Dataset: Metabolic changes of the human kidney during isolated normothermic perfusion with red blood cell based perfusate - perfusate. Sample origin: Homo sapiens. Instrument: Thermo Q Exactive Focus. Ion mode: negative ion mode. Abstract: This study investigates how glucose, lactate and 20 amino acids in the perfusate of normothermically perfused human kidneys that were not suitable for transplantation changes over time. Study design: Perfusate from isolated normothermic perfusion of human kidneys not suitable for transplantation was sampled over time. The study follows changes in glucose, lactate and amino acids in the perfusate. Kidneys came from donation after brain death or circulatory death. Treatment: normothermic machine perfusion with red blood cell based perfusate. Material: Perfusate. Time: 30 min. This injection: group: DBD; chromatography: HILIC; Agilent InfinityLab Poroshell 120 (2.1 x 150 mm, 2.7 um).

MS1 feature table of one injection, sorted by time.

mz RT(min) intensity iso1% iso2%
89.047 5.54 2.9e5 - -
135.027 5.54 1.4e5 - -
92.058 5.54 1.2e5 - -
89.001 5.55 2.5e5 - -
151.990 5.55 6.7e4 - -
276.135 5.55 4.5e4 - -
134.030 5.55 4.4e4 - -
174.002 5.55 2.1e5 - -
316.061 5.55 5.2e4 - -
254.124 5.55 3.8e4 - -
258.996 5.55 3.8e4 - -
115.021 5.56 2.3e5 - -
171.831 5.56 7.8e4 - -
315.254 5.56 4.7e4 - -
205.051 5.56 5.4e4 - -
71.014 5.56 4.1e4 - -
184.072 5.56 3.9e4 - -
175.098 5.56 3.4e4 - -
203.045 5.57 5.3e4 - -
118.031 5.58 1.3e5 - -
216.853 5.58 1.3e5 - -
291.996 5.58 1.3e5 - -
133.031 5.58 7.4e4 - -
192.998 5.58 3.5e4 - -
84.009 5.58 2.9e5 - -
144.066 5.58 2.1e5 - -
149.993 5.58 1.8e5 - -
379.120 5.58 1.4e5 - -
270.975 5.58 6.0e4 - -
217.956 5.58 3.9e4 - -
188.022 5.59 1.4e5 - -
191.959 5.59 1.1e5 - -
159.075 5.59 9.4e4 - -
272.097 5.59 7.6e4 - -
192.056 5.59 6.8e4 - -
177.012 5.59 9.1e4 - -
392.959 5.59 3.2e4 - -
201.906 5.60 6.4e4 - -
156.056 5.60 3.3e4 - -
115.021 5.60 2.4e5 - -
151.061 5.60 1.5e5 - -
162.982 5.60 7.3e4 - -
216.014 5.60 4.5e4 - -
117.034 5.60 3.6e4 - -
140.009 5.60 3.6e4 - -
89.047 5.61 2.7e5 - -
188.052 5.61 1.4e5 - -
92.058 5.61 1.2e5 - -
164.091 5.61 6.1e4 - -
93.038 5.61 5.5e4 - -
125.001 5.61 9.8e4 - -
132.923 5.62 3.8e4 - -
89.002 5.63 2.6e5 - -
128.011 5.63 5.9e4 - -
377.113 5.63 5.7e4 - -
94.038 5.63 2.4e5 - -
269.087 5.63 1.5e5 - -
148.096 5.63 1.1e5 - -
239.103 5.63 6.0e4 - -
173.072 5.63 5.6e4 - -
114.024 5.63 4.4e4 - -
289.985 5.63 3.9e4 - -
169.834 5.64 1.4e5 - -
249.078 5.64 4.8e4 - -
248.080 5.64 4.0e4 - -
138.037 5.64 5.5e4 - -
89.002 5.65 2.6e5 - -
213.004 5.65 1.0e5 - -
92.059 5.65 4.9e4 - -
273.985 5.65 3.7e4 - -
222.107 5.65 3.3e4 - -
243.968 5.65 6.1e4 - -
277.073 5.66 9.6e4 - -
145.077 5.66 1.4e5 - -
118.927 5.66 4.9e4 - -
89.006 5.68 4.5e4 - -
170.082 5.68 2.0e5 - -
191.107 5.68 4.7e4 - -
89.047 5.69 2.4e5 - -
89.003 5.69 1.4e5 - -
211.082 5.69 3.5e4 - -
89.047 5.70 1.8e5 - -
92.011 5.70 1.0e5 - -
180.078 5.70 6.3e4 - -
89.007 5.71 3.3e4 - -
281.069 5.72 3.4e4 - -
89.002 5.72 2.4e5 - -
270.090 5.73 3.5e4 - -
308.088 5.74 8.8e4 - -
150.112 5.74 3.6e4 - -
193.071 5.75 3.6e4 - -
349.074 5.77 1.8e5 - -
330.070 5.78 3.9e4 - -
89.006 5.79 3.9e4 - -
280.083 5.80 4.3e4 - -
160.954 5.81 9.2e4 - -
92.057 5.81 8.0e4 - -
135.093 5.81 7.0e4 - -
186.923 5.82 3.3e4 - -
89.002 5.82 1.8e5 - -
160.022 5.83 3.7e4 - -
151.043 5.83 3.3e4 - -
303.051 5.84 3.9e4 - -
157.011 5.85 7.3e4 - -
89.042 5.85 3.3e4 - -
89.047 5.86 1.6e5 - -
129.017 5.86 7.8e4 - -
118.927 5.87 4.0e4 - -
89.002 5.89 1.6e5 - -
181.050 5.92 6.9e4 - -
89.047 5.96 1.3e5 - -
374.066 5.99 6.5e4 - -
182.028 5.99 4.1e4 - -
174.887 5.99 3.4e4 - -
89.002 6.00 1.3e5 - -
105.019 6.01 4.9e4 - -
89.047 6.04 1.2e5 - -
92.058 6.04 5.7e4 - -
92.058 6.05 4.6e4 - -
132.027 6.07 3.3e4 - -
311.070 6.08 9.4e4 - -
134.080 6.08 3.8e4 - -
209.129 6.09 3.3e4 - -
142.051 6.10 9.6e4 - -
192.078 6.15 5.0e4 - -
89.002 6.15 8.6e4 - -
92.011 6.17 4.2e4 - -
193.071 6.17 3.7e4 - -
89.046 6.20 9.7e4 - -
137.072 6.20 4.9e4 - -
89.047 6.28 8.8e4 - -
127.001 6.30 1.2e5 - -
155.874 6.33 4.9e4 - -
132.012 6.34 1.4e5 - -
89.002 6.37 7.6e4 - -
92.011 6.37 3.3e4 - -
127.001 6.39 1.3e5 - -
89.047 6.42 7.0e4 - -
105.019 6.46 4.5e4 - -
263.103 6.47 1.0e5 19 -
215.054 6.50 4.7e4 - -
89.002 6.52 6.7e4 - -
193.071 6.55 5.3e4 - -
326.099 6.58 3.5e4 - -
151.040 6.59 5.8e4 - -
89.047 6.60 6.1e4 - -
147.005 6.61 4.2e4 - -
204.067 6.62 1.6e5 - -
203.071 6.63 3.7e4 - -
104.043 6.64 2.1e5 - -
200.061 6.64 9.2e4 - -
105.019 6.64 5.1e4 - -
89.047 6.66 4.6e4 - -
105.044 6.67 3.2e4 - -
202.061 6.70 4.3e4 - -
185.043 6.76 9.6e4 - -
105.047 6.76 4.7e4 - -
202.965 6.76 3.7e4 - -
89.002 6.77 4.6e4 - -
216.880 6.78 2.0e5 - -
220.873 6.78 4.0e4 - -
89.047 6.79 4.5e4 - -
105.019 6.79 5.2e4 - -
89.002 6.82 4.0e4 - -
218.876 6.83 1.1e5 - -
135.045 6.83 4.8e4 - -
105.019 6.83 4.4e4 - -
283.078 6.84 5.0e4 - -
289.123 6.88 3.7e4 - -
247.892 6.89 4.1e4 - -
245.895 6.93 2.6e5 - -
89.002 7.01 3.4e4 - -
214.047 7.10 5.2e4 - -
101.981 7.13 3.4e4 - -
244.897 7.15 4.5e4 - -
192.856 7.18 7.4e4 - -
286.103 7.24 6.9e4 - -
282.097 7.24 4.7e4 - -
164.839 7.30 4.0e4 - -
283.093 7.39 1.6e5 - -
194.046 7.44 8.1e4 - -
190.859 7.45 1.1e5 - -
167.837 7.45 7.0e4 - -
74.033 7.46 3.9e4 - -
140.986 7.50 8.5e4 - -
127.001 7.52 2.5e5 - -
105.989 7.52 3.7e4 - -
332.084 7.54 1.0e5 12 -
246.992 7.58 7.5e4 - -
231.081 7.61 2.8e5 - -
225.061 7.61 6.8e4 - -
286.001 7.63 6.8e4 - -
325.026 7.63 3.5e4 - -
232.105 7.63 3.2e4 - -
283.007 7.67 3.3e4 - -
289.050 7.68 1.0e5 - -
352.045 7.68 5.6e4 - -
287.081 7.68 3.5e4 - -
145.030 7.71 3.7e4 - -
209.067 7.73 5.7e4 - -
